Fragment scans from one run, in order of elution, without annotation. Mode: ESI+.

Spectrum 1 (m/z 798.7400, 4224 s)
**dominant (>33%)** 524.6134, 525.5887, 552.6458, 553.6355
**intermediate (8-33%)** 496.5478, 523.6162, 551.6505, 780.9535
**minor (<8%)** 497.5693, 781.9678

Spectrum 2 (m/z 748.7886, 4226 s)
**dominant (>33%)** 184.0727
**minor (<8%)** 95.0854, 109.1011, 123.1165, 124.9993, 130.0864, 185.0763, 385.2720, 674.7549, 730.7822

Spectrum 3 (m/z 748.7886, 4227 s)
**dominant (>33%)** 713.8767
**intermediate (8-33%)** 184.0725, 364.3159, 695.8654, 730.9502, 731.9094
**minor (<8%)** 674.8938, 712.7412, 714.7892, 730.0748

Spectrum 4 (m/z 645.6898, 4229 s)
**dominant (>33%)** 627.7990
**intermediate (8-33%)** 393.4411, 421.4750, 449.5297, 477.5621, 505.5939, 519.6121, 547.6769, 561.7217, 589.7570

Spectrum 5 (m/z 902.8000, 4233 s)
**dominant (>33%)** 602.6906, 603.6506, 604.6569, 605.6333, 885.9198
**intermediate (8-33%)** 601.7092, 867.9218, 885.2228
**minor (<8%)** 884.3088, 886.5829

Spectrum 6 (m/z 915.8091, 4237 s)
**dominant (>33%)** 897.0295, 897.9896, 898.9407
**intermediate (8-33%)** 566.6055, 593.7883, 642.6940, 855.9788, 859.9030, 880.2131, 881.0000

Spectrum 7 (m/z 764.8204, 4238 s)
**dominant (>33%)** 729.9264, 746.9181, 747.8785
**intermediate (8-33%)** 623.5507, 711.9911
**minor (<8%)** 184.1285, 579.6471, 689.7935, 704.7262, 746.0438

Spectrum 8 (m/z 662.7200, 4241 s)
**dominant (>33%)** 284.3134, 340.3910
**intermediate (8-33%)** 356.4153, 644.7759, 645.8004
**minor (<8%)** 326.3572, 338.4035, 341.2661, 626.9387, 627.8382

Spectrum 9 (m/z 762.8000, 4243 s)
**dominant (>33%)** 184.0727
**intermediate (8-33%)** 185.0763
**minor (<8%)** 124.9995, 186.0769

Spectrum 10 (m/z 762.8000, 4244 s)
**dominant (>33%)** 184.0778, 727.9343, 744.9542, 745.9026
**intermediate (8-33%)** 185.0206, 577.7578, 649.8168, 702.9907, 726.9403, 744.0959

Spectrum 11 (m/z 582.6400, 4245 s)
**dominant (>33%)** 563.9453
**minor (<8%)** 564.9633

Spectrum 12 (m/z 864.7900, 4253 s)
**dominant (>33%)** 563.6160, 564.6143, 565.6097, 577.6187, 578.6492, 579.6213, 590.6627, 591.6237, 593.6198, 847.8964

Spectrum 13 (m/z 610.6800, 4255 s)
**dominant (>33%)** 592.0214
**intermediate (8-33%)** 352.6519
**minor (<8%)** 593.2889

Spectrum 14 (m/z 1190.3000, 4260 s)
**dominant (>33%)** 580.6378, 581.6406, 582.6439, 608.6682, 609.6719, 610.6755
**intermediate (8-33%)** 296.3305, 297.3338, 352.3927, 353.3961

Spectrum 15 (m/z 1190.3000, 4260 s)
**dominant (>33%)** 580.8033, 581.7696, 582.7369, 608.8314, 609.7843, 610.7306
**minor (<8%)** 563.8167, 595.8114, 611.3820

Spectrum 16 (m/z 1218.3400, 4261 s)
**dominant (>33%)** 608.6677, 609.6711, 610.6748
**intermediate (8-33%)** 611.6776
**minor (<8%)** 296.3305, 297.3339, 352.3939, 353.3941, 591.6604, 592.6622

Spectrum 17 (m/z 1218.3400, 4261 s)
**dominant (>33%)** 609.2165, 609.9384, 610.7263
**minor (<8%)** 591.9095, 611.7356

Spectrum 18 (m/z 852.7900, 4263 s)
**dominant (>33%)** 552.6370, 553.6353, 578.6605, 579.6302
**intermediate (8-33%)** 550.6613, 551.6497, 577.6836, 580.6230, 835.9287
**minor (<8%)** 581.6736

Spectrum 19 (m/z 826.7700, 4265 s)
**dominant (>33%)** 552.6494, 553.5870
**intermediate (8-33%)** 524.6030, 525.6068, 551.7043, 580.6577, 581.6650
**minor (<8%)** 523.5940, 579.7081, 808.9449

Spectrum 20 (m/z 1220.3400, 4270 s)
**dominant (>33%)** 609.6718, 610.6752, 611.6785
**intermediate (8-33%)** 608.6686, 612.6816
**minor (<8%)** 296.3306, 297.3339, 353.3975, 591.6627, 592.6661

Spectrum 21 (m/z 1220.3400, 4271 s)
**dominant (>33%)** 609.8539, 610.7811, 611.7426
**intermediate (8-33%)** 608.8691, 612.7416
**minor (<8%)** 592.8457

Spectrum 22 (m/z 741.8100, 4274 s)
**dominant (>33%)** 609.6710, 610.6748
**intermediate (8-33%)** 132.1379
**minor (<8%)** 109.1009, 123.1168, 133.1413, 139.0384, 167.0699, 608.6653, 713.6743

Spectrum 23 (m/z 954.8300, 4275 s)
**dominant (>33%)** 937.2000, 937.9954
**intermediate (8-33%)** 605.7507, 606.6982, 607.7057, 652.6959, 653.6945, 654.7087, 655.7062, 936.3940

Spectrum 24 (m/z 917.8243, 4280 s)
**dominant (>33%)** 604.6437, 618.6818, 900.0898, 901.0142
**intermediate (8-33%)** 603.6721, 617.6735, 630.7807, 631.7562, 632.8094, 899.2070

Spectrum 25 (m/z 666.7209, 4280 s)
**dominant (>33%)** 311.2928, 338.3774, 352.3938, 353.3957, 356.3875, 357.3910, 358.3954
**intermediate (8-33%)** 310.3431, 339.3796, 648.7056

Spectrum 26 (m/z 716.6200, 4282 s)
**dominant (>33%)** 369.4214, 370.4041, 371.3900, 699.7158
**intermediate (8-33%)** 575.6303, 697.8823, 698.8551
**minor (<8%)** 602.8003, 658.3621, 673.5596

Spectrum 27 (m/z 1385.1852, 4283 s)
**dominant (>33%)** 751.8274, 779.0742, 781.0288, 781.8209, 1368.4785
**intermediate (8-33%)** 737.9933, 782.8640, 783.9062, 809.7209, 1326.4192

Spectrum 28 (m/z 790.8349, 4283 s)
**dominant (>33%)** 184.0727
**intermediate (8-33%)** 185.0763
**minor (<8%)** 95.0854, 97.1010, 109.1011, 123.1164, 124.9996, 186.0770, 716.7974, 772.8309

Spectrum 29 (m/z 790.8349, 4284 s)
**dominant (>33%)** 755.9006
**intermediate (8-33%)** 605.6503, 737.9080, 772.9756, 773.9385
**minor (<8%)** 184.0354, 649.5958, 716.9559, 730.8151, 772.1274

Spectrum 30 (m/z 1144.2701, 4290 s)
**dominant (>33%)** 891.8479, 1126.2826
**intermediate (8-33%)** 769.0240, 984.2825, 1024.1760, 1068.2811, 1084.3821, 1088.2229, 1108.3306, 1127.3860

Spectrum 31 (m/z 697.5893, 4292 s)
**dominant (>33%)** 580.7321
**intermediate (8-33%)** 369.3658, 409.3539, 421.3740, 435.4884, 463.4631, 475.4482, 489.4560, 503.4836, 679.7150

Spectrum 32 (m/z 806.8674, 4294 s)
**dominant (>33%)** 184.0726
**intermediate (8-33%)** 437.1424, 438.1472, 640.6729
**minor (<8%)** 97.1013, 124.9998, 185.0767, 186.0771, 217.1212, 788.8605

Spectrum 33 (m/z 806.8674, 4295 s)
**dominant (>33%)** 788.9375, 789.9305
**intermediate (8-33%)** 183.9767, 437.2047, 438.2016, 535.5847, 640.8513, 753.9991, 771.9911
**minor (<8%)** 747.7118

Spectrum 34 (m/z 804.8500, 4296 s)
**dominant (>33%)** 184.0259, 437.2176, 769.8944, 786.9570, 787.8812
**intermediate (8-33%)** 435.2160, 436.1912, 538.7162, 744.8419, 768.8589

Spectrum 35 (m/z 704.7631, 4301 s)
**dominant (>33%)** 284.2715, 340.3700, 686.8564, 687.8253
**intermediate (8-33%)** 184.0240, 380.4053, 668.8439, 669.9172, 685.8749
**minor (<8%)** 563.6846

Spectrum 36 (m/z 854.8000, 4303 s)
**dominant (>33%)** 552.6772, 553.6307, 580.7109, 581.6587
**intermediate (8-33%)** 551.6733, 579.7036
**minor (<8%)** 554.3295, 582.5631, 608.7052, 837.0020

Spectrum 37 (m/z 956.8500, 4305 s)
**dominant (>33%)** 939.9893
**intermediate (8-33%)** 607.7334, 608.7252, 609.7288, 654.7202, 655.7076, 657.7430, 939.1212
**minor (<8%)** 653.7305, 938.3408

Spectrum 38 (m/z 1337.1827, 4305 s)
**dominant (>33%)** 710.7278, 711.8049, 725.8615, 727.8749, 736.0015, 1278.3108, 1302.6398, 1320.4263
**intermediate (8-33%)** 708.7665, 1306.2531

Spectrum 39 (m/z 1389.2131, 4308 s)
**dominant (>33%)** 738.8832, 755.6791, 762.8795, 763.8114, 764.8864, 765.8490, 779.8033, 781.8778, 1372.0092, 1372.7069

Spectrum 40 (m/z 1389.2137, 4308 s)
**dominant (>33%)** 736.8305, 754.8710, 762.9429, 764.8644, 766.8952, 778.7697, 1370.5452, 1371.6106
**intermediate (8-33%)** 764.0902, 780.9463

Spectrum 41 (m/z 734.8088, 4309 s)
**dominant (>33%)** 717.8888
**intermediate (8-33%)** 715.8850, 717.0312
**minor (<8%)** 153.0620, 169.1450, 183.1638, 184.0903, 211.1885, 367.2661, 370.4281

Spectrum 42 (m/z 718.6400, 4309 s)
**dominant (>33%)** 369.4172, 370.4193, 371.4057, 577.6363, 700.9354, 701.9042
**intermediate (8-33%)** 184.0826, 351.3875, 699.9103
**minor (<8%)** 521.8020

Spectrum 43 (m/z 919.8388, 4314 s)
**dominant (>33%)** 591.6691, 592.6521, 619.6926, 620.6722, 632.6873, 863.8575, 902.0374, 902.9941
**intermediate (8-33%)** 606.7719, 901.1147

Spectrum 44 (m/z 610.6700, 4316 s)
**dominant (>33%)** 591.9587
**minor (<8%)** 592.9575

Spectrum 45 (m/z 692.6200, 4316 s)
**dominant (>33%)** 370.4483, 675.8350
**intermediate (8-33%)** 371.4326, 675.0013
**minor (<8%)** 325.1774, 632.7990, 646.9449, 660.8414, 673.9807, 676.4925

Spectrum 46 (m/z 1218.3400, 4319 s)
**dominant (>33%)** 608.6674, 609.6710, 610.6746
**minor (<8%)** 296.3297, 297.3343, 352.3926, 353.3961, 590.6547, 591.6620

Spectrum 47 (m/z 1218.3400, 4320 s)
**dominant (>33%)** 608.8685, 609.7803, 610.7222
**minor (<8%)** 591.8430, 611.4323

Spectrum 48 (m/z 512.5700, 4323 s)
**dominant (>33%)** 357.3910, 358.3939
**intermediate (8-33%)** 356.3880
**minor (<8%)** 133.0849, 153.8850, 189.2307, 253.3112, 339.3777, 340.3810, 474.4654

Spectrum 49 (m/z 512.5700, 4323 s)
**dominant (>33%)** 358.4305
**minor (<8%)** 359.1378, 495.5300

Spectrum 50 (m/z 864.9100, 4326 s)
**dominant (>33%)** 563.5883, 565.5953, 577.5891, 579.6799, 591.6093, 846.9924
**intermediate (8-33%)** 551.5800, 593.6774, 595.7560, 847.9159

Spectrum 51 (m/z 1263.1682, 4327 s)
**dominant (>33%)** 652.6158, 680.7741, 1245.4531
**intermediate (8-33%)** 638.6401, 651.7548, 653.7175, 654.8165, 678.6672, 902.8326, 1203.4518

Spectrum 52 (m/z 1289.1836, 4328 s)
**dominant (>33%)** 652.6669, 678.6208, 680.7701, 681.7906, 682.7455, 1271.4346
**intermediate (8-33%)** 638.7463, 653.7089, 654.7450, 1090.0620

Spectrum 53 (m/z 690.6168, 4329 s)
**dominant (>33%)** 369.4337, 672.8768, 673.7864
**intermediate (8-33%)** 549.7153, 630.7891, 632.8069, 634.8199, 661.8931, 662.9758, 672.0543

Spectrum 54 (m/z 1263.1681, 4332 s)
**dominant (>33%)** 638.7024, 1205.3671, 1247.5294
**intermediate (8-33%)** 639.6392, 652.7208, 654.8049, 680.7410, 1207.5461, 1233.2083, 1248.3552

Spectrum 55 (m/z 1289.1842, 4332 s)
**dominant (>33%)** 680.7308
**intermediate (8-33%)** 694.7280, 708.7810, 1273.4095
**minor (<8%)** 582.7318, 652.6789, 664.7069, 679.9364, 681.7721, 682.7804

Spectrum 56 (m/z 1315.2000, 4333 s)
**dominant (>33%)** 680.7018, 708.7731, 1297.4780
**intermediate (8-33%)** 678.8252, 709.8943, 710.7151, 736.9062, 737.8031, 754.7859, 764.1924

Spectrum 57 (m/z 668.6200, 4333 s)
**dominant (>33%)** 90.0994, 125.8749, 155.1414, 181.1367, 203.2175, 221.2412, 282.9740, 311.2943, 370.3565

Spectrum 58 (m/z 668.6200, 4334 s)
**dominant (>33%)** 369.4549, 370.4134, 371.4149, 650.7346
**intermediate (8-33%)** 608.7806, 650.0070, 651.6944
**minor (<8%)** 578.9180, 610.6045, 659.5316

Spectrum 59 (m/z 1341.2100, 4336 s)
**dominant (>33%)** 734.7878, 736.7217, 737.8260, 738.7610, 764.8331, 765.7888, 1323.5002
**intermediate (8-33%)** 766.8060, 1281.5099, 1305.4885

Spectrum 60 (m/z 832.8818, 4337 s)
**dominant (>33%)** 797.9097
**intermediate (8-33%)** 779.9148, 814.9281, 816.0159
**minor (<8%)** 184.0335, 355.0566, 356.0850, 759.0408, 774.7850, 798.8074

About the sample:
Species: Homo sapiens
Instrument: LTQ Orbitrap Velos
Treatment: icMERS-CoV infection
Time: 24 h
Material: primary lung fibroblasts
Method: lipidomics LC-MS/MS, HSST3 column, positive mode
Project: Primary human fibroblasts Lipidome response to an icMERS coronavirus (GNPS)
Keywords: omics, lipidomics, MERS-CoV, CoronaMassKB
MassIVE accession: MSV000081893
